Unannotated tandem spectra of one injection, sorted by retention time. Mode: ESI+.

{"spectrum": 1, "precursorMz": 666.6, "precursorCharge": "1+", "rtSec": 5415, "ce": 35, "mzs": [273.4, 298.0, 299.2, 318.4, 431.9, 461.0, 476.5, 552.3, 581.0, 592.1, 593.4, 606.3, 608.4, 617.4, 621.7, 634.7, 648.4, 649.4], "intensities": [15, 16, 14, 13, 16, 13, 12, 18, 11, 19, 13, 41, 22, 15, 17, 28, 100, 77]}

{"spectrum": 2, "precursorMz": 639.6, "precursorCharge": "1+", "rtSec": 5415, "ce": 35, "mzs": [337.3, 349.6, 353.2, 371.3, 380.9, 387.3, 389.4, 393.5, 407.0, 417.2, 435.2, 509.3, 551.3, 593.5, 611.5, 616.4, 621.5, 622.5], "intensities": [9, 9, 14, 20, 9, 30, 36, 13, 69, 9, 12, 18, 11, 11, 25, 10, 100, 14]}

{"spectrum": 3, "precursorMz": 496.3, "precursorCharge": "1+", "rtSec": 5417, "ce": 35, "mzs": [184.0, 478.4], "intensities": [35, 100]}

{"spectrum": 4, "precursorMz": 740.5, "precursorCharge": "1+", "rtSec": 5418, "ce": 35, "mzs": [599.6], "intensities": [100]}

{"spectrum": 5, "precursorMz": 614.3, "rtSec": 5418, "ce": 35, "mzs": [212.2, 255.0, 307.5, 311.4, 334.3, 469.6, 524.2, 555.3, 556.4, 568.3, 572.2, 578.9, 579.5, 582.7, 585.6, 595.7, 596.4, 597.3], "intensities": [44, 28, 39, 28, 46, 33, 29, 40, 32, 31, 64, 44, 71, 36, 28, 89, 100, 55]}

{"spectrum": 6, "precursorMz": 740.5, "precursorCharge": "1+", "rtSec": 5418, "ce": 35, "mzs": [599.5, 600.6, 723.1], "intensities": [100, 68, 4]}

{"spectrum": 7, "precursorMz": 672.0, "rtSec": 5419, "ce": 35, "mzs": [295.2, 311.1, 314.6, 425.1, 463.3, 492.9, 537.6, 539.1, 558.6, 567.1, 571.8, 597.4, 622.0, 625.1, 635.9, 653.4, 654.3, 655.2], "intensities": [14, 17, 14, 15, 12, 12, 11, 14, 12, 29, 17, 37, 11, 11, 24, 100, 53, 16]}

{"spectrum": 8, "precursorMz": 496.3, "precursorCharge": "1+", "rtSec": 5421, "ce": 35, "mzs": [184.0, 478.4], "intensities": [35, 100]}

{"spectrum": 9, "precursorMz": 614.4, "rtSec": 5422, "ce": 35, "mzs": [265.9, 305.6, 307.4, 349.4, 351.6, 461.2, 497.1, 521.3, 540.7, 546.7, 554.3, 555.4, 565.3, 572.3, 573.2, 579.2, 596.4, 597.4], "intensities": [18, 42, 31, 20, 22, 24, 35, 21, 31, 20, 24, 33, 30, 100, 27, 54, 83, 45]}

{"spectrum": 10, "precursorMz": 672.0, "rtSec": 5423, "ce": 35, "mzs": [264.8, 283.4, 356.6, 435.3, 468.3, 481.0, 538.0, 538.9, 567.2, 594.9, 599.7, 609.3, 625.5, 627.7, 635.6, 636.6, 653.6, 654.7], "intensities": [15, 12, 12, 11, 12, 18, 18, 16, 21, 12, 14, 17, 15, 11, 13, 15, 100, 16]}

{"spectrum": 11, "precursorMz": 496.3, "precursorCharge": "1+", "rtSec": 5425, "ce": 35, "mzs": [184.0, 478.4], "intensities": [38, 100]}

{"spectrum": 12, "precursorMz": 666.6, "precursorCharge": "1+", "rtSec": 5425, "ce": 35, "mzs": [223.1, 323.2, 367.4, 385.3, 396.1, 410.2, 460.3, 476.4, 507.4, 521.2, 533.7, 579.4, 599.3, 602.3, 610.4, 620.2, 648.5, 649.5], "intensities": [13, 19, 16, 13, 17, 16, 10, 11, 11, 17, 11, 16, 24, 14, 12, 17, 100, 38]}

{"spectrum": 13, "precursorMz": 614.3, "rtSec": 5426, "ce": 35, "mzs": [253.2, 305.3, 307.1, 441.3, 450.6, 493.7, 508.7, 526.1, 528.3, 554.4, 561.4, 563.0, 568.5, 569.6, 572.8, 578.7, 596.1, 597.4], "intensities": [14, 26, 32, 17, 16, 17, 26, 21, 24, 19, 17, 18, 18, 23, 35, 41, 100, 51]}

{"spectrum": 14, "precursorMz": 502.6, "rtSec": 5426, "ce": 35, "mzs": [207.6, 221.3, 223.4, 251.2, 254.3, 282.4, 283.5, 289.3, 299.0, 315.2, 359.2, 446.5, 458.3, 467.3, 470.4, 471.2, 484.6, 485.4], "intensities": [19, 16, 22, 27, 17, 19, 22, 17, 30, 23, 32, 19, 49, 20, 20, 38, 77, 100]}

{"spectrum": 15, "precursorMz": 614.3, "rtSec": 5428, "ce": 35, "mzs": [185.2, 283.2, 310.2, 338.9, 389.4, 425.1, 460.6, 497.6, 550.6, 555.0, 561.4, 572.2, 573.4, 579.1, 583.2, 595.7, 596.5, 597.2], "intensities": [23, 26, 25, 23, 23, 24, 23, 21, 24, 41, 30, 100, 31, 83, 32, 51, 68, 65]}

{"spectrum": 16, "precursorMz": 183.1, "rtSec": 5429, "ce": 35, "mzs": [68.9, 123.0, 128.9, 141.9, 146.9, 164.9], "intensities": [4, 8, 13, 5, 53, 100]}

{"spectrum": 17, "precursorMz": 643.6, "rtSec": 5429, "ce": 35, "mzs": [213.3, 239.2, 285.3, 309.4, 390.6, 397.3, 424.4, 474.4, 555.4, 575.8, 583.3, 584.7, 594.3, 597.0, 599.2, 607.5, 625.3, 626.4], "intensities": [16, 10, 12, 16, 12, 18, 13, 12, 13, 27, 22, 11, 12, 10, 10, 32, 100, 10]}

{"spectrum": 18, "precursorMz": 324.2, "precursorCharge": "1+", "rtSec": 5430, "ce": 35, "mzs": [212.1, 268.1], "intensities": [3, 100]}

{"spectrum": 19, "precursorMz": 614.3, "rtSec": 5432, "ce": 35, "mzs": [283.0, 300.2, 307.3, 351.2, 358.9, 375.1, 381.4, 415.4, 554.4, 561.3, 568.0, 568.7, 572.4, 573.1, 575.5, 595.7, 596.6, 597.4], "intensities": [18, 14, 15, 26, 14, 16, 19, 31, 21, 15, 15, 24, 51, 19, 14, 100, 25, 59]}

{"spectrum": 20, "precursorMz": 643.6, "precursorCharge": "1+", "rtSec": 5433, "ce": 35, "mzs": [192.0, 235.0, 281.4, 335.4, 353.5, 425.3, 435.3, 481.1, 507.0, 543.9, 555.5, 573.2, 583.5, 607.7, 608.5, 624.7, 625.7, 626.5], "intensities": [26, 64, 24, 55, 26, 23, 45, 35, 32, 33, 47, 23, 55, 42, 30, 45, 100, 52]}

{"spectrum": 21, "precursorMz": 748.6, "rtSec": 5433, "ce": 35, "mzs": [236.3, 255.4, 279.1, 369.3, 391.4, 417.3, 427.8, 478.3, 500.6, 525.4, 545.7, 628.1, 670.4, 687.3, 695.4, 712.9, 730.3, 731.1], "intensities": [18, 19, 26, 21, 24, 30, 53, 19, 28, 22, 50, 23, 20, 23, 33, 40, 100, 66]}

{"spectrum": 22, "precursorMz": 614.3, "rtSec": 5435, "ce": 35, "mzs": [237.2, 291.2, 341.1, 387.3, 449.4, 483.2, 491.2, 506.9, 532.6, 539.8, 555.2, 572.2, 573.2, 578.4, 579.2, 595.0, 595.9, 596.7], "intensities": [28, 36, 33, 27, 24, 24, 24, 35, 43, 28, 39, 56, 82, 84, 72, 26, 100, 75]}

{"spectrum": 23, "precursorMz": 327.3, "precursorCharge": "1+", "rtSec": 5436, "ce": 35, "mzs": [128.9, 143.0, 156.0, 213.2, 214.2, 228.2, 249.4, 250.2, 282.3, 292.2, 309.4, 310.2], "intensities": [4, 3, 3, 3, 4, 5, 4, 9, 6, 5, 14, 100]}

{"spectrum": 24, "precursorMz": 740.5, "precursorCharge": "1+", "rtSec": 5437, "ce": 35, "mzs": [599.5, 600.6, 723.0], "intensities": [100, 56, 3]}

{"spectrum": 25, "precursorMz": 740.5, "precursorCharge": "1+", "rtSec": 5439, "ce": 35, "mzs": [599.5, 722.2], "intensities": [100, 5]}

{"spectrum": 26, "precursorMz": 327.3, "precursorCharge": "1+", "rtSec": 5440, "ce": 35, "mzs": [129.0, 214.1, 227.1, 228.1, 249.4, 250.2, 282.2, 292.3, 309.4, 310.3], "intensities": [4, 5, 4, 4, 4, 7, 6, 6, 10, 100]}

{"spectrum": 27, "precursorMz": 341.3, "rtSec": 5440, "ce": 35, "mzs": [135.1, 143.0, 173.0, 247.3, 305.3, 323.3], "intensities": [5, 3, 6, 4, 5, 100]}

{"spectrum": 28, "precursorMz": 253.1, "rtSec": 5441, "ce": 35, "mzs": [94.8, 109.0, 129.0, 136.9, 150.9, 167.1, 176.9, 178.8, 195.1, 197.1, 207.1, 209.1, 211.1, 217.1, 225.1, 235.2, 238.0, 253.1], "intensities": [6, 9, 9, 5, 100, 4, 6, 10, 6, 18, 9, 5, 9, 10, 15, 70, 17, 32]}

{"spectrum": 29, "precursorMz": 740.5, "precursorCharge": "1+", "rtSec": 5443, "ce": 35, "mzs": [599.5], "intensities": [100]}

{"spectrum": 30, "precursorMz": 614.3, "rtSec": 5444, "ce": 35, "mzs": [176.8, 306.4, 309.0, 346.7, 352.2, 433.2, 449.1, 521.3, 523.6, 534.3, 549.9, 555.2, 560.9, 568.1, 572.0, 573.2, 596.0, 597.2], "intensities": [20, 20, 34, 18, 26, 18, 18, 22, 24, 36, 17, 29, 34, 26, 29, 48, 100, 71]}

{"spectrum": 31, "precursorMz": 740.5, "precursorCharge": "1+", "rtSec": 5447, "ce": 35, "mzs": [599.5], "intensities": [100]}

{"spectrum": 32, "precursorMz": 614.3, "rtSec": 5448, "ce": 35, "mzs": [277.9, 287.3, 356.5, 364.7, 380.3, 454.4, 525.4, 549.7, 555.5, 568.7, 572.4, 573.2, 578.2, 579.3, 589.5, 592.5, 596.2, 597.2], "intensities": [23, 19, 18, 18, 20, 20, 23, 28, 18, 30, 31, 32, 48, 54, 18, 23, 100, 87]}

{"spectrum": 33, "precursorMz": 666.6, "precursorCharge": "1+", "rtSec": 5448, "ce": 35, "mzs": [261.3, 283.4, 312.3, 389.4, 404.4, 408.4, 426.9, 436.4, 454.4, 497.1, 536.2, 551.8, 610.4, 617.7, 620.8, 630.5, 648.6, 649.4], "intensities": [16, 21, 20, 18, 18, 22, 32, 87, 20, 23, 29, 22, 20, 16, 19, 22, 100, 33]}

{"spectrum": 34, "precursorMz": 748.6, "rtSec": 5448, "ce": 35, "mzs": [283.4, 288.2, 408.3, 439.5, 469.3, 479.4, 496.1, 500.5, 501.2, 519.4, 520.4, 590.7, 632.2, 664.9, 684.4, 690.9, 730.5, 731.9], "intensities": [21, 33, 32, 19, 23, 19, 36, 21, 27, 39, 43, 24, 17, 18, 24, 22, 100, 24]}

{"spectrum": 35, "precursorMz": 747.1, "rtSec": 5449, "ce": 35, "mzs": [283.0, 367.5, 377.2, 410.9, 427.2, 444.7, 461.8, 467.3, 505.4, 519.5, 606.7, 652.9, 697.1, 700.3, 710.6, 711.3, 728.4, 729.5], "intensities": [31, 17, 23, 28, 17, 20, 20, 20, 17, 100, 18, 19, 25, 23, 24, 18, 71, 57]}

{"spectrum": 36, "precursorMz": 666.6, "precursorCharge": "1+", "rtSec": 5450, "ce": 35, "mzs": [296.5, 408.4, 410.4, 436.4, 453.4, 454.2, 508.5, 552.5, 561.4, 592.6, 608.6, 613.3, 617.7, 625.3, 629.7, 631.2, 648.5, 649.9], "intensities": [15, 18, 17, 39, 23, 28, 15, 18, 15, 23, 22, 31, 24, 16, 14, 15, 100, 17]}

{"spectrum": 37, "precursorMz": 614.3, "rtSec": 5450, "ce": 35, "mzs": [288.8, 306.5, 333.5, 334.3, 372.2, 492.8, 524.3, 540.3, 547.1, 567.5, 568.4, 572.2, 578.0, 584.3, 595.5, 596.4, 597.1, 614.6], "intensities": [26, 41, 29, 61, 28, 25, 36, 30, 35, 48, 31, 71, 55, 44, 93, 100, 26, 28]}

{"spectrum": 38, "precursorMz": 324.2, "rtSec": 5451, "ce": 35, "mzs": [212.1, 268.2], "intensities": [4, 100]}

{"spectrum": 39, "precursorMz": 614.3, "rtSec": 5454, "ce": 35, "mzs": [305.6, 306.6, 352.3, 365.4, 434.1, 470.3, 505.1, 543.3, 546.5, 555.0, 567.9, 568.8, 572.4, 573.3, 579.3, 595.3, 596.5, 597.3], "intensities": [19, 17, 16, 16, 26, 24, 30, 23, 21, 23, 34, 17, 23, 18, 16, 28, 100, 61]}

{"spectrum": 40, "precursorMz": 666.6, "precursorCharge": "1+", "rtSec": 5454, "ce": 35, "mzs": [327.3, 351.2, 426.3, 431.8, 454.2, 548.5, 552.5, 578.6, 590.3, 592.6, 593.6, 606.5, 613.7, 620.1, 630.5, 636.3, 648.5, 649.4], "intensities": [25, 21, 40, 19, 24, 25, 22, 44, 25, 29, 21, 29, 19, 54, 30, 27, 100, 38]}

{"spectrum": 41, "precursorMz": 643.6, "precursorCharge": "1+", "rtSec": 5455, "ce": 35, "mzs": [335.4, 356.1, 367.1, 369.4, 379.3, 439.2, 513.2, 537.4, 539.5, 552.6, 567.9, 595.9, 599.6, 602.2, 604.8, 607.0, 625.4, 626.7], "intensities": [44, 18, 21, 24, 28, 14, 39, 23, 19, 27, 14, 14, 26, 14, 19, 44, 100, 14]}

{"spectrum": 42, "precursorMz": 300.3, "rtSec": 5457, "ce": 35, "mzs": [259.2, 282.2], "intensities": [5, 100]}

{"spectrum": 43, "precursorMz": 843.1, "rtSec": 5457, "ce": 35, "mzs": [264.2, 379.0, 438.3, 476.5, 480.4, 529.4, 534.6, 540.2, 586.0, 656.4, 709.6, 717.5, 783.8, 793.4, 807.1, 810.3, 811.5, 824.1], "intensities": [49, 38, 69, 53, 31, 37, 45, 29, 40, 46, 43, 37, 35, 31, 31, 36, 30, 100]}

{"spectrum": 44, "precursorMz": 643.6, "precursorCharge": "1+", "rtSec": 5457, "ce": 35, "mzs": [276.5, 305.2, 311.3, 335.5, 381.2, 395.1, 413.2, 437.5, 451.3, 523.1, 541.0, 596.9, 597.8, 607.6, 608.6, 609.7, 611.7, 625.3], "intensities": [17, 18, 28, 37, 15, 17, 20, 14, 17, 14, 14, 18, 31, 39, 27, 30, 15, 100]}

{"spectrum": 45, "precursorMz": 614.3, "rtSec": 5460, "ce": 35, "mzs": [234.8, 296.2, 302.2, 307.3, 357.3, 392.8, 442.4, 463.2, 481.2, 513.5, 544.2, 565.2, 567.5, 578.4, 579.1, 583.4, 596.2, 597.1], "intensities": [11, 12, 14, 17, 14, 14, 12, 14, 12, 17, 16, 11, 12, 18, 15, 15, 100, 26]}

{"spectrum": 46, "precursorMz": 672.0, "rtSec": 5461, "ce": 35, "mzs": [233.2, 265.1, 335.4, 346.2, 373.3, 425.2, 435.4, 455.3, 507.6, 508.2, 540.4, 574.5, 581.1, 611.5, 625.6, 635.3, 653.5, 655.4], "intensities": [10, 12, 10, 21, 11, 21, 11, 18, 11, 13, 12, 11, 12, 15, 21, 19, 100, 36]}

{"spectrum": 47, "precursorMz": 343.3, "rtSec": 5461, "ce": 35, "mzs": [123.0, 174.9, 301.3, 307.3, 324.7, 325.3], "intensities": [3, 5, 4, 7, 18, 100]}

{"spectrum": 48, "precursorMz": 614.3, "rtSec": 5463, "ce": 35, "mzs": [306.4, 307.5, 322.1, 358.2, 366.3, 381.3, 408.3, 480.8, 500.5, 509.5, 540.4, 554.0, 572.4, 573.4, 579.0, 595.9, 596.6, 597.6], "intensities": [23, 41, 27, 39, 26, 26, 27, 36, 25, 25, 50, 24, 100, 36, 39, 87, 95, 34]}

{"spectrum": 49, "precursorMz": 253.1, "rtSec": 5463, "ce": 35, "mzs": [108.9, 123.0, 126.9, 129.0, 141.0, 151.0, 169.3, 175.0, 179.1, 195.1, 196.9, 205.1, 207.1, 217.0, 225.1, 235.1, 237.8, 253.0], "intensities": [10, 11, 6, 14, 11, 100, 6, 6, 7, 13, 11, 9, 13, 9, 8, 67, 14, 34]}

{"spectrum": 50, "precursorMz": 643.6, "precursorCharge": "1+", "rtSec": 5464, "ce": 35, "mzs": [267.9, 276.9, 309.3, 367.3, 369.2, 437.3, 483.2, 495.4, 539.1, 555.3, 567.8, 569.0, 597.3, 599.3, 607.7, 609.1, 625.3, 626.6], "intensities": [17, 15, 13, 10, 12, 14, 27, 21, 14, 25, 12, 16, 21, 23, 30, 10, 100, 52]}

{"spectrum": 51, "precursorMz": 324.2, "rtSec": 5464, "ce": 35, "mzs": [268.1], "intensities": [100]}

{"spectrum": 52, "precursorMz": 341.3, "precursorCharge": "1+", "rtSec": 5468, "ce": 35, "mzs": [135.1, 143.0, 173.0, 187.0, 305.3, 323.2], "intensities": [3, 3, 3, 3, 6, 100]}

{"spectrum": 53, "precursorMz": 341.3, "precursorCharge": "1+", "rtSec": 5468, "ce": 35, "mzs": [123.0, 301.1, 307.3, 324.2, 325.3], "intensities": [3, 3, 9, 3, 100]}

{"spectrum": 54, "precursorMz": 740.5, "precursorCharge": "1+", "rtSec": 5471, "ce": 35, "mzs": [599.5], "intensities": [100]}

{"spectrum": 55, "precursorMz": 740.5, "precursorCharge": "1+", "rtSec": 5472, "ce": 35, "mzs": [599.6, 600.6, 722.8], "intensities": [100, 69, 4]}

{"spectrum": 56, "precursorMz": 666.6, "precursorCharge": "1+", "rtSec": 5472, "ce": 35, "mzs": [271.1, 351.3, 387.0, 389.4, 393.5, 401.3, 439.5, 452.3, 469.6, 509.1, 593.5, 605.8, 607.4, 609.4, 621.3, 633.2, 649.3, 650.9], "intensities": [14, 22, 25, 13, 16, 16, 16, 16, 14, 23, 13, 18, 16, 15, 19, 14, 100, 24]}

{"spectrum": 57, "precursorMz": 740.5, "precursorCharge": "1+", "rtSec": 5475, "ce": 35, "mzs": [599.5, 722.1], "intensities": [100, 4]}

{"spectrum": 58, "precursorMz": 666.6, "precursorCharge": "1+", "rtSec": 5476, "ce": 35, "mzs": [251.2, 256.3, 280.4, 298.2, 382.5, 394.1, 406.5, 440.2, 493.4, 495.7, 592.2, 607.3, 609.6, 610.5, 612.8, 647.6, 648.4, 649.5], "intensities": [20, 17, 18, 18, 28, 23, 18, 24, 23, 19, 18, 19, 19, 20, 25, 44, 100, 46]}

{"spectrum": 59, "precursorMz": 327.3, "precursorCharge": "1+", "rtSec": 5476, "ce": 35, "mzs": [214.1, 228.2, 250.2, 282.2, 292.2, 310.2], "intensities": [5, 4, 6, 8, 5, 100]}

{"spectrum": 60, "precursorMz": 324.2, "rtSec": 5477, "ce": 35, "mzs": [268.2], "intensities": [100]}

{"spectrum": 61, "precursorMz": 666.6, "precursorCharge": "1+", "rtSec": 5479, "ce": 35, "mzs": [207.8, 211.0, 384.3, 406.2, 414.6, 418.5, 419.6, 508.3, 518.8, 592.4, 602.5, 607.4, 621.0, 630.2, 631.2, 635.6, 648.5, 649.7], "intensities": [24, 27, 18, 19, 19, 20, 32, 25, 21, 17, 19, 24, 25, 28, 23, 22, 100, 60]}

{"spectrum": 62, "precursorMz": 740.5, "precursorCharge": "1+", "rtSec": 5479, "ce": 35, "mzs": [599.5], "intensities": [100]}

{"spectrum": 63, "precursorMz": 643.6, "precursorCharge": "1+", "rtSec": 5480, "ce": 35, "mzs": [200.2, 253.0, 269.2, 277.0, 279.3, 345.3, 383.2, 396.2, 497.4, 513.3, 548.8, 555.7, 597.0, 602.1, 611.3, 625.2, 625.9, 626.8], "intensities": [23, 34, 20, 25, 24, 24, 42, 27, 22, 29, 40, 32, 23, 40, 51, 100, 75, 27]}

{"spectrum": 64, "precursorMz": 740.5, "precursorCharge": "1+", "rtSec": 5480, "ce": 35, "mzs": [599.5, 600.6, 722.9, 723.7], "intensities": [100, 55, 5, 3]}

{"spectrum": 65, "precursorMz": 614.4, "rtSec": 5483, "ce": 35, "mzs": [212.9, 315.0, 337.1, 375.5, 418.3, 437.5, 523.7, 533.3, 540.4, 554.6, 570.1, 572.2, 579.0, 581.9, 595.7, 596.5, 597.3, 604.5], "intensities": [26, 26, 21, 19, 20, 25, 36, 19, 20, 20, 34, 32, 34, 19, 23, 100, 35, 21]}

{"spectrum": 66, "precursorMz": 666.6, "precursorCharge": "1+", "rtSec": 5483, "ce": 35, "mzs": [294.7, 335.2, 351.2, 388.3, 404.9, 464.5, 481.0, 488.4, 509.2, 553.4, 592.4, 597.9, 609.6, 620.4, 631.2, 635.3, 648.3, 649.2], "intensities": [27, 37, 28, 39, 27, 38, 33, 36, 35, 44, 28, 26, 28, 32, 34, 60, 100, 92]}

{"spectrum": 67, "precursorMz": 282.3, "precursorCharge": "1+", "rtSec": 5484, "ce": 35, "mzs": [96.9, 110.9, 121.0, 134.9, 137.0, 149.0, 151.0, 163.0, 177.0, 191.1, 212.2, 226.2, 240.1, 247.2, 264.2, 265.2, 265.9, 273.2], "intensities": [5, 5, 5, 7, 6, 7, 4, 5, 9, 5, 5, 6, 4, 92, 6, 100, 4, 5]}

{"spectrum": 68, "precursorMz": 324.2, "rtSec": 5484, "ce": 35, "mzs": [212.1, 268.2], "intensities": [4, 100]}

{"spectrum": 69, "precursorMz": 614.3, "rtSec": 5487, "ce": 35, "mzs": [220.4, 306.7, 307.5, 357.2, 359.3, 379.4, 417.7, 433.4, 442.2, 494.1, 516.2, 526.6, 535.6, 560.6, 572.3, 573.5, 586.1, 596.2], "intensities": [22, 19, 22, 34, 21, 20, 23, 25, 19, 20, 35, 18, 21, 22, 54, 24, 18, 100]}

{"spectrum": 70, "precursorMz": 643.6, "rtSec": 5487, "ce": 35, "mzs": [325.2, 329.4, 335.5, 359.1, 371.1, 381.1, 407.4, 483.4, 513.5, 525.2, 541.2, 583.4, 597.2, 599.6, 602.5, 607.2, 625.2, 634.6], "intensities": [22, 17, 43, 18, 27, 38, 26, 20, 28, 20, 32, 23, 47, 33, 24, 47, 100, 20]}

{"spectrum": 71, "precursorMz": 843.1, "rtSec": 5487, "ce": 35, "mzs": [367.1, 379.1, 394.5, 471.5, 567.5, 601.7, 612.0, 628.0, 707.5, 726.5, 734.6, 761.5, 784.7, 785.8, 799.5, 804.9, 825.0, 825.9], "intensities": [67, 62, 49, 70, 51, 58, 57, 51, 56, 75, 68, 53, 52, 57, 82, 76, 100, 79]}

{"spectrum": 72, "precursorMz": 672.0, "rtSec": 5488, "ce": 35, "mzs": [283.2, 335.4, 389.4, 413.4, 448.2, 479.4, 534.2, 563.3, 567.2, 583.5, 585.5, 597.3, 611.4, 625.8, 627.4, 653.4, 654.4, 655.4], "intensities": [10, 10, 9, 8, 9, 8, 11, 8, 21, 16, 18, 11, 10, 21, 12, 100, 30, 10]}

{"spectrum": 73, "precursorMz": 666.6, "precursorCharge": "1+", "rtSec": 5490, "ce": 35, "mzs": [373.3, 400.4, 420.1, 421.2, 480.6, 502.5, 525.6, 561.3, 590.0, 592.3, 606.1, 617.5, 620.1, 621.0, 632.5, 642.9, 648.3, 649.3], "intensities": [25, 18, 21, 19, 22, 27, 20, 18, 23, 19, 37, 26, 24, 19, 35, 18, 100, 27]}

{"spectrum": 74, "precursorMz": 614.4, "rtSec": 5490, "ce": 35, "mzs": [321.3, 357.0, 358.7, 382.2, 473.2, 482.1, 490.1, 495.4, 515.3, 524.6, 526.6, 555.3, 564.7, 572.4, 573.4, 595.8, 596.5, 597.3], "intensities": [22, 25, 24, 29, 27, 22, 23, 29, 36, 21, 51, 42, 21, 41, 36, 88, 100, 70]}

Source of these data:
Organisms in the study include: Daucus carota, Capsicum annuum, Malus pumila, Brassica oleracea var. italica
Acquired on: LTQ-FT (Thermo Fisher Scientific)
This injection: isolate: KDRI2022_SE62_KP001; tissue: fruit; organism: Malus pumila
Title: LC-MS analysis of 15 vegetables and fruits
